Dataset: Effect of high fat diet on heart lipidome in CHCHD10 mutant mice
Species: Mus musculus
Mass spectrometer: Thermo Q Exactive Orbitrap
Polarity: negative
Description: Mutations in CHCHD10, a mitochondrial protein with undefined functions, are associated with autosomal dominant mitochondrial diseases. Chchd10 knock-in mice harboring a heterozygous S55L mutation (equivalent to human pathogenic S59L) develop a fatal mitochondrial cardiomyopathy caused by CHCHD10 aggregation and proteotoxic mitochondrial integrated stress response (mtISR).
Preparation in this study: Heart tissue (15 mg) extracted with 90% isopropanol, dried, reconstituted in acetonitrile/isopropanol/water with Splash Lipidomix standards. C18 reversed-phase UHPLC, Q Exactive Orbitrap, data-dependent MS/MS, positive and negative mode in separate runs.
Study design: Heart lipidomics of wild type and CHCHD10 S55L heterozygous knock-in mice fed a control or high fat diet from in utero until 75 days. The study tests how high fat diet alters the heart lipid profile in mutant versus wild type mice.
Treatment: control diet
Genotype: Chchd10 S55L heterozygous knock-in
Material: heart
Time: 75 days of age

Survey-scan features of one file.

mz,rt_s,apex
1009.5541,1076,2.3e5
844.5624,1076,1.6e5
982.5736,1076,1.4e5
956.5551,1077,3.3e5
1020.6746,1077,6.4e4
876.5733,1078,4.6e5
219.9015,1078,3.2e5
963.5613,1078,2.6e5
930.5604,1078,2.4e5
825.5653,1078,1.9e5
219.7761,1078,1.4e5
220.7680,1078,6.4e4
220.1525,1078,5.1e4
1466.9709,1079,2.0e5
221.8942,1079,7.7e4
798.5444,1080,3.1e5
887.6380,1080,2.2e5
1366.9778,1080,2.0e5
746.5493,1080,7.4e4
1575.1196,1082,3.9e5
673.4812,1082,3.8e5
1008.5505,1082,3.3e5
1540.0704,1082,2.4e5
888.4785,1082,1.8e5
832.5128,1083,5.6e5
955.5521,1083,5.5e5
1019.6703,1083,1.8e5
898.5874,1083,1.7e5
992.5727,1083,1.6e5
1532.0709,1083,1.6e5
236.1050,1083,1.2e5
775.6030,1083,1.0e5
1460.0900,1084,1.8e5
690.0050,1084,1.1e5
936.5532,1084,9.5e4
903.5923,1084,8.3e4
777.5401,1085,4.6e5
842.5324,1085,3.4e5
808.5132,1085,3.3e5
863.6018,1085,2.3e5
734.5129,1085,1.5e5
824.5816,1085,1.4e5
640.6252,1085,1.1e5
1476.0866,1085,1.0e5
647.4659,1085,9.9e4
1539.0589,1085,9.0e4
1502.1014,1086,1.7e5
1209.7830,1086,1.4e5
1586.1181,1086,1.1e5
815.5045,1086,8.3e4
702.5087,1087,2.4e5
231.9314,1087,2.3e5
1488.0427,1087,1.8e5
695.9951,1087,1.1e5
841.5218,1087,1.1e5
312.1716,1087,9.5e4
1542.0791,1087,9.0e4
650.9490,1087,8.2e4
1556.1058,1089,6.2e5
844.5686,1089,3.3e5
1515.0594,1089,3.1e5
1433.0719,1089,2.2e5
807.4905,1089,2.2e5
1496.0469,1089,1.8e5
904.5688,1089,1.5e5
699.4976,1089,1.2e5
1464.0443,1089,1.2e5
340.2031,1089,6.8e4
1490.0548,1090,3.3e5
909.5968,1090,1.8e5
852.4714,1090,1.6e5
1470.0295,1090,1.5e5
1266.9826,1090,1.4e5
858.4886,1090,1.2e5
1248.8019,1090,1.1e5
850.5968,1090,1.1e5
1563.0824,1090,1.1e5
379.2683,1090,9.8e4
728.5245,1091,4.8e5
785.5092,1091,3.3e5
1524.0971,1091,2.2e5
806.4779,1091,1.8e5
820.5120,1091,1.4e5
851.5628,1091,1.0e5
909.4467,1091,8.2e4
221.1542,1091,5.0e4
862.5978,1092,5.2e5
672.4979,1092,4.8e5
1572.1226,1092,2.1e5
914.5375,1092,2.0e5
1476.0472,1092,1.6e5
1506.0907,1092,1.5e5
776.5235,1092,1.4e5
908.5175,1092,1.3e5
1237.7790,1093,3.6e5
762.5371,1093,2.2e5
860.5387,1093,2.2e5
1498.0647,1094,4.4e5
928.5925,1094,3.6e5
934.6477,1094,3.0e5
